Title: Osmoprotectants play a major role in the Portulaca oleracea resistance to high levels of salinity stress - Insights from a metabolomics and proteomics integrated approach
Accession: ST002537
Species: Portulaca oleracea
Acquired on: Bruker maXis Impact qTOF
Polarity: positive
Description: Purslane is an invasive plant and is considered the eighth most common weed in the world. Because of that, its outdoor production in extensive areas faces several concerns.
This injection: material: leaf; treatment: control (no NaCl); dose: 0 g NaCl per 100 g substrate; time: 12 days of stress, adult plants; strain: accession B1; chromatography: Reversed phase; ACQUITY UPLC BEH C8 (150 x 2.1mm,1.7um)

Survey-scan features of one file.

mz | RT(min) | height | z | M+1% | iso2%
637.561 | 5.48 | 2.6e3 | 1 | 32 | -
641.514 | 5.51 | 5.0e3 | 1 | 54 | 22
657.487 | 5.54 | 4.9e3 | 1 | 49 | 23
413.379 | 5.56 | 2.7e3 | 1 | 44 | -
414.272 | 5.59 | 2.9e3 | - | - | -
880.687 | 5.64 | 3.1e3 | 1 | 58 | 29
658.492 | 5.73 | 2.4e3 | - | - | -
962.528 | 5.80 | 2.0e3 | 1 | 63 | -
636.558 | 5.81 | 4.3e3 | 1 | 51 | -
657.488 | 5.81 | 4.2e3 | - | - | -
641.514 | 5.82 | 4.5e3 | - | - | -
916.531 | 5.83 | 1.3e4 | - | - | -
918.532 | 5.83 | 3.2e3 | 1 | 35 | -
983.517 | 5.83 | 2.5e3 | 1 | 65 | 43
1439.941 | 5.83 | 1.9e3 | - | - | -
908.528 | 5.84 | 2.1e3 | - | - | -
893.545 | 5.85 | 1.8e5 | 1 | 63 | 30
892.538 | 5.85 | 7.1e4 | - | - | -
960.526 | 5.85 | 4.3e3 | 1 | 90 | -
915.528 | 5.85 | 1.7e4 | - | - | -
917.531 | 5.85 | 7.8e3 | - | - | -
931.502 | 5.85 | 4.6e3 | 1 | 88 | 60
937.534 | 5.85 | 2.4e3 | 1 | 75 | 63
907.524 | 5.86 | 2.2e3 | - | - | -
601.476 | 6.00 | 2.0e3 | - | - | -
607.472 | 6.04 | 2.5e3 | - | - | -
591.498 | 6.04 | 2.1e3 | - | - | -
850.677 | 6.13 | 2.6e3 | - | - | -
791.639 | 6.15 | 1.9e3 | 1 | 43 | -
451.359 | 6.18 | 4.0e3 | 1 | 44 | -
313.275 | 6.19 | 2.8e3 | - | - | -
612.558 | 6.21 | 5.2e3 | - | - | -
633.488 | 6.23 | 8.3e3 | 1 | 49 | 21
362.927 | 6.23 | 2.1e3 | - | - | -
617.514 | 6.24 | 7.7e3 | 1 | 39 | 14
613.562 | 6.25 | 2.5e3 | - | - | -
894.703 | 6.28 | 7.1e3 | 1 | 62 | -
872.721 | 6.29 | 4.7e3 | 1 | 61 | -
910.677 | 6.31 | 2.2e3 | - | - | -
545.510 | 6.36 | 2.0e3 | 1 | 54 | -
